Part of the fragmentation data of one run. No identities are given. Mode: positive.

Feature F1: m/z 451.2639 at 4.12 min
449.247 (I=100.0)
433.269 (I=32.0)
350.202 (I=24.2)
310.175 (I=26.9)
309.171 (I=70.3)
272.113 (I=26.5)
270.115 (I=37.0)
253.140 (I=33.3)
251.131 (I=41.1)
251.116 (I=36.1)
249.124 (I=30.1)
199.111 (I=25.6)
193.124 (I=26.0)
169.055 (I=25.1)
164.090 (I=34.7)
149.098 (I=52.5)
112.088 (I=32.0)
99.042 (I=38.8)

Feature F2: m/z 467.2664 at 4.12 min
465.275 (I=100.0)
449.251 (I=56.5)
431.230 (I=50.0)
429.274 (I=40.6)
397.273 (I=44.9)
393.186 (I=47.1)
391.222 (I=47.1)
275.169 (I=56.5)
242.129 (I=42.0)
233.116 (I=47.1)
227.124 (I=42.0)
217.141 (I=47.8)
191.147 (I=46.4)
179.107 (I=39.8)
155.107 (I=42.0)
139.053 (I=43.5)
137.061 (I=41.3)
126.097 (I=41.3)

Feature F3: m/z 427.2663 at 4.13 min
393.255 (I=100.0)
384.169 (I=27.6)
375.263 (I=35.7)
300.252 (I=32.9)
267.119 (I=45.2)
264.166 (I=43.3)
251.131 (I=26.7)
223.097 (I=31.9)
211.175 (I=28.6)
189.114 (I=46.7)
185.093 (I=28.1)
178.064 (I=34.3)
173.136 (I=40.9)
165.131 (I=37.6)
165.059 (I=32.9)
127.074 (I=27.6)
123.038 (I=34.8)
111.078 (I=68.1)

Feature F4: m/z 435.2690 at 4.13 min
435.272 (I=100.0)
433.269 (I=12.9)
433.233 (I=9.7)
431.104 (I=6.4)
419.222 (I=9.8)
417.241 (I=6.4)
395.122 (I=7.7)
393.290 (I=6.9)
335.226 (I=6.4)
329.213 (I=6.8)
319.150 (I=10.9)
292.153 (I=15.2)
255.064 (I=8.3)
240.095 (I=7.5)
228.036 (I=6.5)
225.069 (I=6.5)
177.064 (I=7.1)
153.051 (I=6.5)

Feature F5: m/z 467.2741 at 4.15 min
467.272 (I=100.0)
465.279 (I=18.1)
465.235 (I=26.5)
450.259 (I=12.0)
309.174 (I=11.5)
306.117 (I=15.9)
293.215 (I=15.0)
277.219 (I=12.7)
268.066 (I=13.1)
261.023 (I=11.2)
237.070 (I=12.9)
203.095 (I=17.9)
197.113 (I=13.1)
189.118 (I=11.7)
185.094 (I=17.4)
139.048 (I=23.5)
125.096 (I=14.5)
89.062 (I=11.0)

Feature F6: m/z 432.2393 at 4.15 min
432.238 (I=94.1)
413.185 (I=41.5)
399.138 (I=37.5)
396.283 (I=41.5)
359.159 (I=53.3)
326.113 (I=41.5)
307.195 (I=46.0)
293.209 (I=35.5)
279.195 (I=35.5)
275.199 (I=44.1)
265.178 (I=46.0)
265.057 (I=57.2)
208.079 (I=50.0)
191.106 (I=100.0)
165.091 (I=36.2)
162.069 (I=43.4)
132.056 (I=38.2)
121.103 (I=52.6)

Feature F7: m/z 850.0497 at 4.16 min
850.043 (I=45.9)
808.996 (I=24.7)
808.002 (I=100.0)
675.981 (I=24.1)
479.299 (I=5.6)
452.920 (I=5.4)
431.959 (I=5.4)
425.216 (I=5.8)
417.162 (I=5.8)
369.962 (I=5.7)
355.005 (I=5.9)
333.109 (I=6.1)
208.073 (I=5.2)
192.077 (I=5.9)
191.105 (I=5.1)
181.048 (I=7.1)
127.112 (I=5.4)
107.047 (I=5.9)

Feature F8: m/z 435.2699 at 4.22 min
435.269 (I=100.0)
433.247 (I=26.0)
417.265 (I=8.9)
363.222 (I=8.7)
332.108 (I=8.3)
311.143 (I=7.7)
306.156 (I=9.0)
294.219 (I=8.6)
293.213 (I=9.0)
203.139 (I=9.6)
189.115 (I=7.7)
181.051 (I=12.4)
180.088 (I=11.2)
165.130 (I=8.4)
165.061 (I=8.4)
121.100 (I=10.5)
113.098 (I=8.1)
99.044 (I=8.9)

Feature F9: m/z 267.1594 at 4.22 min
251.162 (I=14.1)
250.153 (I=56.5)
249.103 (I=53.3)
247.240 (I=52.2)
239.140 (I=40.2)
233.223 (I=41.3)
221.115 (I=53.3)
200.115 (I=64.2)
173.093 (I=56.5)
149.133 (I=54.4)
137.057 (I=100.0)
129.086 (I=69.6)
127.112 (I=56.5)

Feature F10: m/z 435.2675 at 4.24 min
435.269 (I=100.0)
433.253 (I=25.9)
433.218 (I=9.2)
415.243 (I=9.5)
370.198 (I=7.7)
327.218 (I=8.2)
293.206 (I=10.3)
292.162 (I=7.7)
291.183 (I=13.2)
284.052 (I=8.7)
277.148 (I=8.2)
235.129 (I=9.8)
226.080 (I=8.6)
223.101 (I=9.5)
223.065 (I=8.6)
210.078 (I=8.0)
167.067 (I=8.0)
139.074 (I=10.0)

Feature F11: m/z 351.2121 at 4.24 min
351.214 (I=100.0)
349.238 (I=13.6)
349.204 (I=63.9)
349.153 (I=16.5)
317.247 (I=8.2)
309.159 (I=12.0)
294.158 (I=14.2)
292.202 (I=13.9)
291.163 (I=11.7)
273.227 (I=9.8)
268.110 (I=14.2)
229.124 (I=24.0)
201.124 (I=6.3)
185.041 (I=12.3)
177.126 (I=19.6)
163.104 (I=3.8)

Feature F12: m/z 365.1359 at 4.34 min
365.138 (I=100.0)
363.232 (I=9.4)
363.179 (I=23.7)
345.206 (I=8.3)
331.210 (I=9.6)
302.103 (I=9.4)
292.115 (I=10.1)
242.095 (I=14.3)
240.170 (I=10.1)
231.168 (I=7.7)
204.144 (I=7.2)
192.119 (I=10.3)
189.089 (I=10.3)
171.082 (I=10.8)
167.067 (I=32.2)
125.098 (I=10.1)
109.068 (I=14.9)
95.090 (I=12.1)

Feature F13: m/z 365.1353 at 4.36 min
365.137 (I=100.0)
363.235 (I=14.8)
363.178 (I=14.4)
357.035 (I=12.6)
349.198 (I=28.1)
318.101 (I=12.4)
294.217 (I=9.2)
267.126 (I=12.1)
246.158 (I=11.7)
234.222 (I=19.8)
213.159 (I=10.8)
195.108 (I=15.1)
189.109 (I=21.6)
177.059 (I=18.4)
167.069 (I=49.9)
143.107 (I=23.1)
135.120 (I=16.4)
111.075 (I=11.2)

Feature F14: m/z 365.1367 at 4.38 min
365.134 (I=100.0)
363.241 (I=15.9)
363.210 (I=36.5)
363.182 (I=19.6)
349.193 (I=13.6)
319.707 (I=18.6)
305.243 (I=13.6)
305.130 (I=13.6)
281.115 (I=26.6)
259.093 (I=19.6)
245.061 (I=12.3)
219.140 (I=18.6)
207.135 (I=21.9)
177.111 (I=21.9)
175.075 (I=19.6)
173.092 (I=16.3)
167.070 (I=65.4)
80.947 (I=15.3)

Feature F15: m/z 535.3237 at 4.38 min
535.321 (I=100.0)
533.321 (I=20.3)
460.146 (I=15.9)
448.067 (I=13.8)
393.212 (I=20.5)
367.106 (I=13.6)
351.266 (I=21.0)
340.129 (I=14.3)
319.095 (I=15.9)
310.167 (I=14.3)
299.052 (I=16.4)
274.160 (I=17.1)
266.086 (I=18.4)
253.078 (I=15.9)
235.093 (I=16.4)
179.096 (I=21.4)
173.132 (I=15.2)
153.093 (I=20.0)

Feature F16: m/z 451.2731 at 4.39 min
451.267 (I=100.0)
449.250 (I=67.8)
435.232 (I=13.1)
433.228 (I=20.2)
395.262 (I=12.8)
373.234 (I=13.1)
347.232 (I=12.8)
336.206 (I=14.7)
307.055 (I=20.9)
285.181 (I=17.8)
251.173 (I=12.6)
251.086 (I=16.7)
245.131 (I=15.7)
238.091 (I=24.6)
227.125 (I=13.4)
220.146 (I=13.4)
207.105 (I=15.2)
181.131 (I=19.1)

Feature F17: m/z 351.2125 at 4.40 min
349.233 (I=27.2)
349.192 (I=100.0)
333.266 (I=23.7)
333.191 (I=12.1)
319.199 (I=15.6)
317.217 (I=22.0)
306.173 (I=32.4)
287.149 (I=28.3)
277.177 (I=31.2)
257.152 (I=37.6)
250.154 (I=32.4)
233.152 (I=48.6)
226.113 (I=41.6)
223.135 (I=21.4)
167.111 (I=41.6)
161.090 (I=43.9)
139.137 (I=43.9)
119.088 (I=47.4)

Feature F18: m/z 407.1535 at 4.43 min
407.151 (I=100.0)
389.225 (I=11.8)
245.163 (I=13.2)
225.176 (I=11.6)
225.143 (I=12.7)
209.156 (I=12.5)
207.104 (I=17.2)
193.082 (I=12.5)
187.133 (I=17.0)
181.090 (I=12.5)
173.092 (I=15.6)
167.109 (I=25.7)
154.099 (I=15.8)
153.095 (I=17.0)
143.081 (I=11.8)
123.076 (I=14.6)
122.024 (I=14.4)
118.084 (I=14.6)

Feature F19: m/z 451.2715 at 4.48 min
449.266 (I=100.0)
435.268 (I=18.2)
421.152 (I=19.3)
413.250 (I=14.7)
378.238 (I=19.0)
351.223 (I=26.6)
285.110 (I=14.4)
267.164 (I=14.4)
241.027 (I=13.9)
199.094 (I=13.6)
191.179 (I=18.2)
187.142 (I=14.4)
185.082 (I=15.2)
170.155 (I=22.6)
165.089 (I=15.2)
157.086 (I=13.6)
133.086 (I=28.8)
99.046 (I=32.1)

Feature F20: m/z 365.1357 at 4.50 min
363.175 (I=100.0)
329.266 (I=86.8)
327.269 (I=63.1)
299.138 (I=50.9)
281.187 (I=50.9)
267.262 (I=44.7)
241.190 (I=56.1)
237.125 (I=42.1)
226.064 (I=65.8)
189.093 (I=66.6)
181.124 (I=44.7)
173.128 (I=47.3)
167.069 (I=57.0)
141.088 (I=47.3)
135.105 (I=60.5)
116.962 (I=51.7)
115.040 (I=51.7)
109.103 (I=87.7)

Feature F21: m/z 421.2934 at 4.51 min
421.292 (I=100.0)
419.235 (I=29.8)
404.301 (I=9.1)
403.289 (I=9.7)
401.235 (I=6.7)
373.233 (I=10.9)
369.159 (I=7.1)
359.247 (I=6.0)
346.246 (I=5.5)
309.203 (I=8.4)
281.179 (I=9.3)
273.175 (I=8.1)
267.152 (I=8.7)
245.128 (I=7.0)
239.109 (I=7.6)
235.137 (I=10.2)
185.121 (I=10.7)
123.079 (I=11.0)

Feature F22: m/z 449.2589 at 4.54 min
431.258 (I=100.0)
408.136 (I=46.3)
405.278 (I=43.1)
351.138 (I=50.4)
334.145 (I=50.4)
302.180 (I=52.8)
294.174 (I=52.0)
249.156 (I=51.2)
245.143 (I=54.4)
243.116 (I=48.8)
241.144 (I=45.5)
184.134 (I=58.5)
169.120 (I=61.0)
153.096 (I=52.0)
133.083 (I=47.9)
125.096 (I=51.2)
121.040 (I=43.9)
99.040 (I=62.6)

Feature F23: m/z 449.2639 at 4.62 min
449.262 (I=100.0)
447.266 (I=12.5)
403.240 (I=8.0)
395.254 (I=6.6)
355.202 (I=6.8)
249.149 (I=6.6)
216.175 (I=8.4)
209.118 (I=9.0)
194.119 (I=6.6)
165.129 (I=8.3)
165.097 (I=6.9)
163.082 (I=8.6)
159.119 (I=11.4)
157.098 (I=8.4)
140.055 (I=9.8)
139.042 (I=7.3)
97.100 (I=8.6)
93.072 (I=11.2)

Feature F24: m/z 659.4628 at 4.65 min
366.277 (I=34.9)
365.279 (I=100.0)
308.279 (I=5.1)
307.276 (I=7.4)
262.214 (I=12.3)
240.231 (I=13.7)
169.081 (I=4.3)

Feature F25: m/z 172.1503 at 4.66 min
172.150 (I=30.8)
170.154 (I=10.6)
153.123 (I=18.3)
143.117 (I=10.6)
142.121 (I=33.6)
139.117 (I=4.4)
129.118 (I=11.7)
128.107 (I=100.0)
114.089 (I=21.1)

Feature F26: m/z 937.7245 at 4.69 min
687.591 (I=4.8)
686.586 (I=13.0)
685.581 (I=29.1)
344.295 (I=5.6)
343.293 (I=42.1)
241.233 (I=17.9)
240.231 (I=100.0)

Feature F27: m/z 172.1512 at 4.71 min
172.152 (I=55.4)
169.137 (I=8.8)
168.139 (I=9.8)
161.134 (I=14.6)
156.137 (I=21.6)
155.126 (I=7.1)
142.120 (I=36.8)
140.108 (I=6.5)
129.112 (I=21.8)
128.105 (I=100.0)
126.089 (I=12.3)
115.095 (I=9.4)
114.093 (I=7.1)
100.071 (I=17.2)
94.041 (I=13.0)

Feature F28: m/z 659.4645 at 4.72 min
366.281 (I=19.9)
365.276 (I=100.0)
308.282 (I=4.4)
307.271 (I=4.7)
240.231 (I=11.1)

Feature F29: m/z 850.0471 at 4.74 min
850.042 (I=31.7)
808.998 (I=13.3)
808.000 (I=100.0)
675.981 (I=10.8)
523.958 (I=4.0)
299.925 (I=5.7)

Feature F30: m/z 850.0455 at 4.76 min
850.054 (I=29.4)
809.007 (I=19.7)
808.001 (I=100.0)
675.983 (I=14.1)
655.985 (I=7.6)
563.975 (I=7.2)
471.960 (I=4.5)
299.926 (I=4.7)
228.918 (I=5.2)

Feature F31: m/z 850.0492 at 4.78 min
850.050 (I=41.4)
809.000 (I=26.6)
807.997 (I=100.0)
695.988 (I=4.4)
675.988 (I=10.1)
655.974 (I=4.9)
583.975 (I=4.2)
563.969 (I=6.3)
543.952 (I=4.2)
451.951 (I=6.2)
319.934 (I=5.9)
247.930 (I=4.9)
245.937 (I=4.7)
228.915 (I=5.1)
175.987 (I=7.3)

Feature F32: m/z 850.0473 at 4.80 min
850.044 (I=42.3)
808.986 (I=18.8)
808.001 (I=100.0)
675.980 (I=16.7)
317.944 (I=4.6)
299.931 (I=6.6)

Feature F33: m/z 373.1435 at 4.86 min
371.229 (I=15.2)
368.141 (I=21.8)
345.119 (I=42.4)
327.199 (I=15.5)
327.113 (I=100.0)
309.105 (I=15.5)
308.256 (I=14.6)
272.135 (I=15.5)
217.158 (I=24.6)
208.970 (I=14.3)
192.943 (I=14.3)
189.163 (I=23.2)
173.124 (I=22.1)
153.124 (I=14.9)
136.925 (I=29.2)
129.056 (I=19.5)
107.084 (I=15.5)
91.051 (I=20.9)

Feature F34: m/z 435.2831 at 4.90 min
435.284 (I=100.0)
433.258 (I=20.4)
411.154 (I=15.6)
409.124 (I=28.1)
399.306 (I=23.3)
375.218 (I=15.6)
364.179 (I=15.9)
333.206 (I=17.0)
261.200 (I=14.4)
233.149 (I=19.3)
186.121 (I=22.2)
185.131 (I=19.6)
183.102 (I=14.8)
163.108 (I=19.6)
153.069 (I=20.0)
139.043 (I=21.9)
121.036 (I=17.8)
100.080 (I=20.4)

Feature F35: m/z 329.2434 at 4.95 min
329.248 (I=100.0)
312.221 (I=50.5)
311.229 (I=30.3)
291.234 (I=23.1)
254.006 (I=27.8)
252.994 (I=36.8)
213.152 (I=25.3)
185.123 (I=22.7)
164.088 (I=24.9)
147.075 (I=79.4)
131.047 (I=22.7)
130.048 (I=93.8)
129.066 (I=44.8)
109.101 (I=25.6)
101.069 (I=41.5)
99.043 (I=23.5)
98.986 (I=64.3)
83.060 (I=23.1)

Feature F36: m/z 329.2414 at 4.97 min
311.226 (I=30.5)
311.034 (I=29.2)
271.148 (I=21.3)
252.994 (I=22.0)
209.076 (I=26.6)
184.177 (I=28.2)
183.175 (I=23.3)
176.992 (I=31.5)
176.003 (I=20.0)
151.112 (I=24.3)
148.985 (I=62.0)
148.077 (I=20.7)
147.078 (I=70.8)
130.049 (I=100.0)
129.066 (I=69.5)
123.118 (I=23.9)
107.067 (I=38.0)
99.042 (I=23.0)

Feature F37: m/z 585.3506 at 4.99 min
583.308 (I=4.3)
290.269 (I=4.4)
188.076 (I=4.1)
184.177 (I=15.3)
183.174 (I=100.0)
171.136 (I=8.5)
99.117 (I=5.6)
95.084 (I=11.1)

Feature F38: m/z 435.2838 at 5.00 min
435.280 (I=100.0)
433.255 (I=27.1)
417.295 (I=11.8)
408.123 (I=18.9)
392.107 (I=12.4)
364.143 (I=18.3)
357.253 (I=23.6)
353.103 (I=18.6)
289.144 (I=13.9)
283.183 (I=17.7)
247.170 (I=12.7)
229.157 (I=22.4)
208.079 (I=17.4)
189.123 (I=21.2)
177.084 (I=16.5)
167.106 (I=12.1)
166.098 (I=12.4)
113.094 (I=19.5)

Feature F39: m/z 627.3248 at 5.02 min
593.382 (I=6.7)
353.141 (I=10.8)
332.156 (I=16.7)
331.153 (I=100.0)
320.158 (I=8.2)
319.157 (I=6.8)
316.280 (I=7.3)
298.276 (I=7.4)
263.058 (I=6.2)
257.159 (I=6.5)
253.211 (I=7.2)
239.199 (I=25.8)
239.174 (I=6.2)
171.138 (I=28.2)
155.101 (I=6.4)
148.987 (I=42.4)
139.052 (I=8.3)
133.080 (I=9.5)

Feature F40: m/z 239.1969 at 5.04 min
227.124 (I=45.2)
163.139 (I=11.6)
163.074 (I=100.0)
105.068 (I=37.7)

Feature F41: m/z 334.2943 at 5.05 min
334.290 (I=100.0)
317.297 (I=14.9)
317.246 (I=9.6)
316.285 (I=34.3)
316.250 (I=10.1)
273.173 (I=9.8)
251.231 (I=11.0)
247.149 (I=13.5)
242.252 (I=11.4)
240.253 (I=14.6)
213.118 (I=12.6)
201.170 (I=20.8)
193.164 (I=13.7)
150.061 (I=12.6)
149.131 (I=19.4)
137.059 (I=15.1)
102.053 (I=15.1)
95.082 (I=22.4)

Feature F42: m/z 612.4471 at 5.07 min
567.357 (I=9.5)
445.182 (I=10.8)
423.198 (I=15.2)
369.204 (I=9.9)
338.264 (I=20.6)
319.160 (I=9.0)
318.288 (I=10.4)
317.278 (I=12.8)
316.284 (I=100.0)
281.269 (I=9.9)
280.258 (I=19.5)
239.194 (I=38.3)
223.175 (I=9.1)
204.101 (I=9.6)
197.078 (I=10.6)
195.104 (I=13.2)
157.120 (I=9.0)
125.133 (I=8.9)

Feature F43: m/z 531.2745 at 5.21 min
492.376 (I=7.7)
415.208 (I=14.3)
411.178 (I=10.1)
397.193 (I=7.8)
333.203 (I=6.3)
307.121 (I=9.4)
263.131 (I=14.3)
261.107 (I=10.2)
255.233 (I=8.5)
235.151 (I=6.5)
134.073 (I=6.9)
133.087 (I=5.7)
133.063 (I=8.6)
129.057 (I=6.7)
120.089 (I=8.0)
119.085 (I=100.0)
118.086 (I=38.4)
95.046 (I=7.6)

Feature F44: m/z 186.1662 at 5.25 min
186.167 (I=34.9)
182.151 (I=11.5)
171.154 (I=16.8)
170.154 (I=54.9)
162.132 (I=17.1)
161.129 (I=15.5)
157.143 (I=13.2)
154.118 (I=15.1)
153.059 (I=29.3)
142.119 (I=32.6)
128.107 (I=54.6)
114.092 (I=100.0)

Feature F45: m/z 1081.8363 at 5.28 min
743.652 (I=8.4)
742.650 (I=23.6)
741.646 (I=45.1)
372.332 (I=10.2)
371.326 (I=65.0)
269.266 (I=18.4)
268.263 (I=100.0)

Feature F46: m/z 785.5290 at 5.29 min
697.375 (I=9.2)
624.336 (I=9.8)
426.282 (I=14.3)
398.210 (I=12.0)
391.232 (I=13.1)
371.320 (I=36.3)
363.273 (I=10.0)
341.208 (I=11.0)
325.157 (I=13.1)
323.217 (I=10.8)
287.196 (I=11.0)
268.263 (I=100.0)
258.185 (I=8.8)
227.124 (I=11.8)
183.115 (I=10.0)
165.002 (I=13.9)
121.097 (I=14.1)
99.043 (I=15.5)

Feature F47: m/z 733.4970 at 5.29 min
394.313 (I=20.5)
393.308 (I=83.3)
372.328 (I=16.0)
371.325 (I=55.7)
335.302 (I=4.5)
290.246 (I=7.0)
269.268 (I=18.8)
268.262 (I=100.0)
177.056 (I=4.3)

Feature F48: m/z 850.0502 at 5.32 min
850.047 (I=28.7)
809.009 (I=10.7)
808.001 (I=100.0)
675.975 (I=12.3)
451.947 (I=4.2)

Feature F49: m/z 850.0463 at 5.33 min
850.048 (I=43.0)
810.018 (I=6.8)
808.999 (I=24.9)
807.999 (I=100.0)
675.984 (I=19.0)
411.948 (I=4.2)
324.941 (I=4.9)
319.932 (I=5.4)
245.943 (I=4.8)
227.921 (I=6.4)

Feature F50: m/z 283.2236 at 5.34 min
283.223 (I=100.0)
277.117 (I=6.3)
267.202 (I=8.1)
265.211 (I=7.2)
265.147 (I=16.4)
250.758 (I=9.6)
247.234 (I=4.8)
246.048 (I=7.7)
236.205 (I=4.8)
213.183 (I=7.2)
185.129 (I=9.3)
183.100 (I=9.6)
125.128 (I=11.9)
121.099 (I=9.3)

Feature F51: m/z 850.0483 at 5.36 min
850.049 (I=36.6)
809.004 (I=19.9)
808.001 (I=100.0)
675.975 (I=13.3)
655.969 (I=4.6)
563.975 (I=5.4)
431.947 (I=4.4)
299.166 (I=4.4)

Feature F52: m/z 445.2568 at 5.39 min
385.231 (I=11.6)
381.135 (I=8.4)
379.196 (I=12.7)
374.173 (I=8.8)
366.323 (I=7.6)
363.286 (I=7.1)
361.177 (I=17.6)
351.148 (I=26.0)
349.300 (I=29.4)
306.262 (I=25.6)
305.268 (I=100.0)
270.190 (I=7.7)
231.056 (I=16.9)
195.123 (I=22.0)
193.124 (I=9.5)
151.098 (I=26.2)
123.113 (I=9.9)
95.049 (I=8.1)

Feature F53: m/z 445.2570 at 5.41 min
351.148 (I=5.3)
349.295 (I=12.2)
306.272 (I=28.2)
305.269 (I=100.0)
268.253 (I=4.8)
229.084 (I=4.8)
195.120 (I=5.3)
151.100 (I=8.9)

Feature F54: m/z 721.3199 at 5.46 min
408.208 (I=9.2)
407.206 (I=75.3)
337.105 (I=7.5)
328.253 (I=16.7)
327.249 (I=100.0)

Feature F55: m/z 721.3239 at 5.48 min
409.202 (I=6.5)
408.211 (I=9.5)
407.205 (I=55.2)
337.106 (I=10.1)
328.252 (I=20.6)
327.249 (I=100.0)

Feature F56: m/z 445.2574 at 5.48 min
351.146 (I=6.4)
349.293 (I=12.5)
306.268 (I=15.9)
305.268 (I=100.0)
221.134 (I=4.2)
195.122 (I=9.2)
151.101 (I=5.1)
133.084 (I=4.7)
123.114 (I=4.0)

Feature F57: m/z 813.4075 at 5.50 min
735.449 (I=5.0)
734.450 (I=9.5)
733.451 (I=34.6)
431.189 (I=8.5)
430.194 (I=13.6)
429.190 (I=100.0)
408.208 (I=5.1)
407.206 (I=4.4)
328.253 (I=10.3)
327.249 (I=41.5)

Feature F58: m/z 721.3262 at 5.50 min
721.334 (I=17.6)
719.430 (I=8.4)
429.188 (I=6.5)
408.212 (I=10.2)
407.204 (I=36.9)
337.103 (I=13.7)
335.215 (I=6.9)
329.256 (I=8.9)
328.250 (I=10.1)
327.250 (I=100.0)
317.206 (I=6.5)
314.324 (I=25.6)
313.321 (I=53.1)
273.171 (I=7.1)
268.261 (I=19.8)
245.163 (I=6.7)
207.009 (I=7.6)
178.118 (I=6.3)

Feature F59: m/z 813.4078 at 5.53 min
734.457 (I=7.5)
733.451 (I=25.9)
431.187 (I=5.4)
430.193 (I=15.4)
429.189 (I=100.0)
408.205 (I=4.3)
328.256 (I=6.6)
327.250 (I=36.0)

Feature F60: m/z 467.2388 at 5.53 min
441.188 (I=6.4)
424.175 (I=6.3)
423.174 (I=7.5)
408.210 (I=16.0)
407.211 (I=34.0)
387.253 (I=5.1)
361.226 (I=5.0)
328.250 (I=27.5)
327.249 (I=100.0)

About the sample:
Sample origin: Homo sapiens
MS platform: maXis
Study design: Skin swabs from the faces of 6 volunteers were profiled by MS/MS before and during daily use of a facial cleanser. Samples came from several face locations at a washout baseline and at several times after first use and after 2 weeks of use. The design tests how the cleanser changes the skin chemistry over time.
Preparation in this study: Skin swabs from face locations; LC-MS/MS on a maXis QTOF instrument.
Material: facial skin swab
Time: day 1, 0 hours after first use
Treatment: Colgate facial cleanser
Study: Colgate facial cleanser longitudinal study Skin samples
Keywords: Facial cleanser, skin, temporal
